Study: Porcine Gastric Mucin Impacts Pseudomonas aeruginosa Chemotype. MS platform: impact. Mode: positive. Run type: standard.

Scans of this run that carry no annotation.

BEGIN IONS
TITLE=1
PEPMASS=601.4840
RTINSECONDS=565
164.985 30
179.000 100
180.997 10
181.978 2
194.997 12
197.009 6
249.079 19
263.094 15
265.079 2
417.264 4
601.486 40
END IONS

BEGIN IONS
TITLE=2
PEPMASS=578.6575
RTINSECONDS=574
80.053 4
109.098 4
123.115 3
164.150 4
208.097 4
226.074 3
229.185 3
244.120 4
283.278 4
298.357 3
325.272 6
348.294 3
365.264 3
410.659 3
460.117 4
495.431 3
509.312 3
537.299 6
575.542 4
576.382 6
576.890 10
578.658 100
END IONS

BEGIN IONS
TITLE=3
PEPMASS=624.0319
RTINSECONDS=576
393.969 3
475.993 3
477.986 4
540.006 11
558.015 3
622.029 100
END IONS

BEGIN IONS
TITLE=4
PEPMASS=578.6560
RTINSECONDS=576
115.037 2
184.887 4
201.178 3
234.964 3
251.119 4
267.268 3
282.274 5
298.342 5
310.012 3
314.275 5
325.276 3
326.374 4
327.380 4
369.199 3
381.076 3
469.358 3
500.261 3
519.257 4
575.440 3
576.378 6
576.882 5
578.659 100
END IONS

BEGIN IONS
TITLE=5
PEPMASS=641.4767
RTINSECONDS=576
75.024 10
88.074 11
121.013 40
123.115 9
133.011 9
137.006 22
164.983 13
173.074 11
178.999 53
193.047 9
199.202 9
249.080 26
264.097 13
267.088 8
371.159 9
373.291 30
391.300 13
601.482 95
625.577 21
639.558 13
639.664 22
641.474 100
END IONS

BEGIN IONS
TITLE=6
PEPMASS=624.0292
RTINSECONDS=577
455.988 2
475.994 2
477.989 4
540.004 10
558.016 4
622.029 100
END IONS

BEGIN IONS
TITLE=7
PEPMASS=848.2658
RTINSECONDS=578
73.047 6
147.064 6
184.070 12
207.033 14
221.085 7
223.064 24
266.999 18
281.053 53
297.081 18
299.068 5
341.018 51
342.017 16
355.069 100
359.026 14
372.099 31
386.775 4
429.085 43
445.120 8
446.115 8
450.092 5
504.100 5
747.547 7
END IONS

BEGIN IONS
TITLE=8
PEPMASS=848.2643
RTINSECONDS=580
73.045 10
147.067 18
184.073 14
207.030 22
223.065 20
266.999 28
268.005 9
281.051 53
283.051 14
297.084 8
299.058 9
341.017 32
355.069 100
356.071 61
360.028 9
371.102 38
375.094 10
379.314 8
417.041 7
429.087 35
431.096 12
446.116 13
END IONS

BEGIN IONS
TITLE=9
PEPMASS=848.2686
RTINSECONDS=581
73.047 4
134.086 4
161.128 5
207.030 14
223.064 12
266.998 29
268.995 8
281.050 40
282.049 24
297.081 7
324.981 7
326.969 12
341.014 19
343.017 13
355.068 100
359.024 8
371.100 32
415.047 4
429.091 29
445.123 11
568.130 4
790.389 5
END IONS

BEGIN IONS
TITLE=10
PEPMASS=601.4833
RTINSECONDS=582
164.984 37
165.984 5
166.981 5
179.000 100
180.000 18
180.996 12
194.995 13
197.012 3
249.078 16
263.095 9
601.484 27
END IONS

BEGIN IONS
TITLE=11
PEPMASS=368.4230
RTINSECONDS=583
77.035 1
114.092 1
121.064 2
142.064 1
142.934 1
149.044 2
161.135 1
183.838 1
185.041 9
219.106 1
229.033 1
262.082 2
268.259 2
294.052 11
310.314 1
324.330 1
329.163 1
368.424 100
END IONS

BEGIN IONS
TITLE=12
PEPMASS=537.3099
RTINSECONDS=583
116.994 8
154.124 8
195.996 8
251.046 11
282.279 100
284.287 8
289.788 13
299.305 26
307.110 12
308.113 11
318.803 8
339.284 7
363.174 25
420.257 10
424.170 8
451.792 8
458.265 7
459.291 13
479.267 88
480.276 41
497.279 24
537.309 89
END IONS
